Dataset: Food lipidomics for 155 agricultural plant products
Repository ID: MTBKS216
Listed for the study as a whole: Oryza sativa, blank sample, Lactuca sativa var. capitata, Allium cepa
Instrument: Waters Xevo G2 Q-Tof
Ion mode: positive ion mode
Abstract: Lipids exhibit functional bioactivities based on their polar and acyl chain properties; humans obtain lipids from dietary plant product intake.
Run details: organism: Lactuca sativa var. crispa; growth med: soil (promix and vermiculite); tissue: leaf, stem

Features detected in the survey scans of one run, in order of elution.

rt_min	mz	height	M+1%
10.86	888.879	3.2e2	-
10.87	714.489	9.8e2	-
10.87	863.851	4.5e2	-
10.88	716.516	7.2e2	-
10.88	111.092	3.6e2	-
10.88	715.516	3.6e2	-
10.88	125.104	3.8e2	-
10.89	409.380	8.6e2	-
10.89	536.434	6.7e2	-
10.89	872.583	4.5e2	47
10.89	391.283	1.3e3	-
10.89	169.129	5.4e2	-
10.89	279.159	3.3e2	-
10.89	697.480	3.3e2	-
10.89	988.916	3.2e2	-
10.90	712.497	7.6e2	-
10.90	717.514	3.8e2	-
10.90	167.035	3.6e2	-
10.90	714.500	8.9e2	-
10.91	673.481	5.1e2	-
10.91	128.107	3.4e2	-
10.91	170.128	8.1e2	-
10.91	241.204	3.5e2	-
10.91	279.153	3.4e2	-
10.91	155.118	3.0e2	-
10.91	535.428	2.9e2	-
10.92	695.464	5.1e2	-
10.92	780.540	3.9e2	-
10.92	151.126	3.5e2	-
10.93	712.476	7.6e2	-
10.93	139.121	3.5e2	-
10.93	169.134	6.6e2	-
10.93	872.569	4.5e2	-
10.93	758.572	3.0e2	-
10.93	893.543	5.5e2	-
10.93	575.498	3.9e2	-
10.94	170.131	8.6e2	-
10.94	950.893	4.6e2	-
10.94	870.738	3.3e2	-
10.94	118.086	2.9e2	-
10.96	712.488	9.5e2	-
10.96	715.501	5.4e2	-
10.96	871.237	4.1e2	-
10.97	915.893	3.3e2	-
10.97	873.579	2.9e2	-
10.98	149.022	6.3e2	-
10.98	894.580	4.4e2	-
10.98	697.481	4.1e2	-
10.99	914.896	3.4e2	-
10.99	171.151	3.0e2	-
11.00	151.117	5.7e2	-
11.01	871.575	8.9e2	-
11.01	147.931	1.1e3	-
11.01	1248.093	3.8e2	-
11.01	125.109	2.8e2	-
11.01	712.499	8.8e2	-
11.01	392.289	4.7e2	-
11.01	139.120	3.7e2	-
11.01	450.355	3.5e2	-
11.01	697.473	3.4e2	-
11.02	714.507	1.0e3	-
11.02	183.150	3.9e2	-
11.02	199.166	3.1e2	-
11.02	536.443	2.9e2	-
11.03	895.540	5.8e2	-
11.03	688.508	4.5e2	-
11.03	893.555	3.1e2	-
11.03	169.082	2.9e2	-
11.03	118.082	3.3e2	-
11.03	392.283	3.3e2	-
11.04	715.509	4.3e2	-
11.04	688.486	4.2e2	-
11.04	129.095	3.5e2	-
11.04	893.536	6.0e2	-
11.04	171.148	4.2e2	-
11.04	575.507	3.6e2	-
11.04	155.117	2.9e2	-
11.05	872.578	6.2e2	-
11.05	118.088	3.8e2	-
11.05	536.429	6.4e2	-
11.05	713.495	5.2e2	-
11.06	690.509	1.1e3	-
11.06	111.091	4.6e2	-
11.06	758.561	4.1e2	-
11.07	710.459	3.1e2	-
11.07	151.123	3.6e2	-
11.07	719.468	3.3e2	-
11.07	714.482	9.3e2	-
11.07	149.024	9.2e2	-
11.07	893.548	6.3e2	-
11.08	241.202	5.7e2	-
11.08	188.959	8.5e2	-
11.08	1363.263	3.7e2	-
11.09	391.285	1.1e3	-
11.09	712.485	1.0e3	-
11.10	719.455	2.9e2	-
11.10	871.582	7.2e2	-
11.11	129.105	4.0e2	-
11.11	714.510	1.1e3	-
11.11	695.461	5.6e2	-
11.11	780.556	3.1e2	-
11.11	872.579	7.1e2	-
11.11	575.502	4.4e2	-
11.11	392.294	3.4e2	-
11.11	756.561	3.2e2	-
11.12	690.498	1.1e3	-
11.12	895.540	3.0e2	-
11.13	129.101	3.7e2	-
11.13	713.499	3.0e2	-
11.13	892.549	4.7e2	-
11.13	279.155	4.2e2	-
11.13	695.471	4.1e2	-
11.14	871.568	7.9e2	-
11.14	190.958	7.4e2	-
11.14	719.443	5.2e2	-
11.14	688.488	5.1e2	-
11.14	207.162	3.1e2	-
11.15	536.434	3.6e2	-
11.15	691.500	4.9e2	-
11.16	188.965	4.5e2	-
11.16	719.452	4.0e2	-
11.16	171.152	3.1e2	-
11.17	758.566	4.2e2	-
11.17	149.929	5.9e2	-
11.17	716.526	5.5e2	-
11.18	427.377	4.1e2	-
11.18	128.107	3.0e2	-
11.18	114.091	3.0e2	-
11.19	714.500	1.1e3	-
11.19	691.510	3.6e2	-
11.19	241.201	3.4e2	-
11.19	719.465	2.9e2	-
11.20	940.916	8.0e2	-
11.20	716.534	4.7e2	-
11.20	129.105	4.1e2	-
11.20	128.110	3.0e2	-
11.20	129.101	3.0e2	-
11.21	714.510	1.1e3	-
11.21	688.494	9.6e2	-
11.21	190.961	4.7e2	-
11.21	894.550	3.1e2	-
11.22	169.135	6.1e2	-
11.22	941.905	3.9e2	-
11.22	338.334	3.3e2	-
11.22	710.480	3.1e2	-
11.22	692.522	3.0e2	-
11.22	892.530	2.8e2	-
11.23	780.557	3.3e2	-
11.23	139.121	3.2e2	-
11.23	171.146	3.2e2	-
11.23	391.284	1.4e3	37
11.24	841.836	3.2e2	-
11.24	190.954	7.0e2	-
11.24	575.493	3.6e2	-
11.24	241.202	3.1e2	-
11.24	118.087	3.0e2	-
11.25	125.108	3.6e2	-
11.25	713.506	3.2e2	-
11.25	872.573	6.9e2	-
11.25	128.109	3.7e2	-
11.26	188.959	8.0e2	-
11.26	715.493	4.1e2	-
11.26	697.476	4.0e2	-
11.26	149.932	1.2e3	-
11.26	149.023	7.4e2	-
11.27	717.459	4.0e2	-
11.27	714.506	1.4e3	-
11.27	907.258	4.1e2	-
11.27	139.126	3.5e2	-
11.27	673.469	3.4e2	-
11.27	392.292	2.9e2	-
11.28	716.512	5.2e2	-
11.28	758.575	4.0e2	-
11.29	111.091	4.9e2	-
11.29	690.510	1.1e3	-
11.29	129.103	3.4e2	-
11.29	688.502	3.2e2	-
11.30	1364.277	5.4e2	-
11.30	1245.066	4.9e2	-
11.30	780.561	2.8e2	-
11.30	151.120	3.2e2	-
11.30	130.051	3.1e2	-
11.30	170.128	1.0e3	-
11.30	279.159	3.0e2	-
11.30	576.514	2.9e2	-
11.30	241.204	2.8e2	-
11.31	871.573	1.3e3	-
11.31	139.123	3.3e2	-
11.31	536.438	3.0e2	-
11.31	695.462	6.1e2	-
11.32	894.534	3.4e2	-
11.33	1261.113	5.1e2	-
11.34	1364.277	3.6e2	-
11.34	169.135	6.2e2	-
11.34	688.489	4.7e2	-
11.34	1363.222	3.4e2	-
11.35	183.151	4.3e2	-
11.35	758.575	3.8e2	-
11.36	409.385	7.1e2	-
11.36	1244.059	5.8e2	83
